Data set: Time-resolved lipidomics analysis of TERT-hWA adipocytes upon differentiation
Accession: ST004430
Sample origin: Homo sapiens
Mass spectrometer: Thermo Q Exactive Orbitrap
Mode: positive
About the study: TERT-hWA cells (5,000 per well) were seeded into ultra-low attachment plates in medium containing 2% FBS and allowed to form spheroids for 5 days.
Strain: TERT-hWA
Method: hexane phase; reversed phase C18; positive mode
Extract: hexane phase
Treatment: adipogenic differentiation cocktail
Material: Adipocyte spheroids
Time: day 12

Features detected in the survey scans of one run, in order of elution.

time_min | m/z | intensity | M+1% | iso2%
7.53 | 472.437 | 2.3e5 | 32 | -
7.53 | 421.310 | 1.4e5 | - | -
7.53 | 427.379 | 1.2e5 | - | -
7.53 | 276.217 | 3.4e4 | - | -
7.53 | 541.451 | 3.1e4 | - | -
7.58 | 444.405 | 1.8e5 | 28 | -
7.58 | 724.507 | 8.4e4 | - | -
7.58 | 362.853 | 3.2e4 | - | -
7.58 | 362.217 | 2.5e4 | - | -
7.62 | 649.402 | 1.9e5 | - | -
7.62 | 340.358 | 1.1e5 | - | -
7.62 | 368.883 | 1.0e5 | - | -
7.62 | 492.376 | 9.9e4 | - | -
7.62 | 493.371 | 4.9e4 | - | -
7.62 | 280.176 | 3.7e4 | - | -
7.62 | 631.810 | 3.3e4 | - | -
7.62 | 442.390 | 3.2e4 | - | -
7.62 | 436.400 | 3.2e4 | - | -
7.62 | 286.202 | 3.2e4 | - | -
7.62 | 283.226 | 3.1e4 | - | -
7.62 | 392.796 | 2.7e4 | - | -
7.62 | 350.218 | 2.4e4 | - | -
7.67 | 534.452 | 3.0e5 | 41 | -
7.67 | 929.685 | 2.5e5 | 65 | 29
7.67 | 307.191 | 1.8e5 | - | -
7.67 | 893.686 | 5.0e4 | - | -
7.67 | 452.337 | 3.6e4 | - | -
7.67 | 366.264 | 2.6e4 | - | -
7.71 | 426.314 | 1.4e5 | - | -
7.71 | 740.766 | 3.6e4 | - | -
7.71 | 303.290 | 3.5e4 | - | -
7.71 | 281.211 | 3.3e4 | - | -
7.71 | 552.790 | 3.0e4 | - | -
7.71 | 323.190 | 2.8e4 | - | -
7.71 | 285.243 | 2.7e4 | - | -
7.71 | 284.222 | 2.6e4 | - | -
7.71 | 381.342 | 2.5e4 | - | -
7.71 | 294.228 | 2.4e4 | - | -
7.76 | 463.319 | 9.9e4 | - | -
7.76 | 436.871 | 7.7e4 | - | -
7.76 | 605.440 | 7.2e4 | - | -
7.76 | 873.622 | 3.5e4 | - | -
7.76 | 375.067 | 3.0e4 | - | -
7.80 | 562.484 | 6.7e4 | - | -
7.80 | 943.700 | 3.6e4 | - | -
7.80 | 256.851 | 3.3e4 | - | -
7.80 | 896.798 | 2.7e4 | - | -
7.80 | 319.285 | 2.5e4 | - | -
7.85 | 376.060 | 7.3e4 | - | -
7.85 | 448.437 | 6.0e4 | - | -
7.85 | 506.368 | 3.7e4 | - | -
7.89 | 432.301 | 3.0e5 | - | -
7.89 | 360.851 | 3.0e4 | - | -
7.94 | 513.301 | 1.5e5 | - | -
7.94 | 558.359 | 1.1e5 | - | -
7.94 | 461.307 | 9.6e4 | 45 | -
7.94 | 406.785 | 2.5e4 | - | -
7.94 | 418.810 | 2.4e4 | - | -
7.98 | 434.306 | 6.6e4 | - | -
7.98 | 648.195 | 6.2e4 | 62 | -
7.98 | 494.831 | 5.6e4 | - | -
7.98 | 538.146 | 2.6e4 | - | -
8.02 | 462.147 | 5.4e4 | - | -
8.02 | 592.552 | 4.8e4 | - | -
8.02 | 300.254 | 2.9e4 | - | -
8.02 | 391.108 | 2.3e4 | - | -
8.07 | 694.461 | 2.9e5 | 49 | -
8.07 | 516.427 | 2.8e5 | 33 | -
8.07 | 850.253 | 2.2e5 | 82 | 72
8.07 | 722.492 | 2.1e5 | 49 | -
8.07 | 521.382 | 2.0e5 | 30 | -
8.07 | 544.458 | 1.6e5 | 34 | -
8.07 | 271.033 | 7.5e4 | - | -
8.07 | 537.356 | 7.4e4 | - | -
8.07 | 324.275 | 2.5e4 | - | -
8.11 | 393.340 | 1.0e5 | - | -
8.11 | 497.259 | 3.2e4 | - | -
8.11 | 361.857 | 2.3e4 | - | -
8.11 | 404.301 | 2.3e4 | - | -
8.16 | 467.318 | 2.0e5 | 30 | -
8.16 | 686.183 | 1.3e5 | 70 | 45
8.16 | 445.336 | 5.3e4 | - | -
8.16 | 483.292 | 4.8e4 | - | -
8.16 | 430.390 | 2.8e4 | - | -
8.16 | 288.956 | 2.5e4 | - | -
8.20 | 490.393 | 2.4e5 | 30 | -
8.20 | 497.361 | 1.7e5 | 38 | -
8.20 | 475.379 | 1.6e5 | 37 | -
8.20 | 359.254 | 6.4e4 | - | -
8.20 | 513.337 | 4.8e4 | - | -
8.20 | 283.191 | 2.4e4 | - | -
8.25 | 654.248 | 8.1e4 | 54 | -
8.29 | 460.784 | 2.3e4 | - | -
8.33 | 585.358 | 6.9e4 | - | -
8.33 | 348.348 | 2.9e4 | - | -
8.33 | 294.264 | 2.8e4 | - | -
8.33 | 305.253 | 2.6e4 | - | -
8.33 | 316.249 | 2.1e4 | - | -
8.33 | 253.143 | 2.1e4 | - | -
8.33 | 335.175 | 2.0e4 | - | -
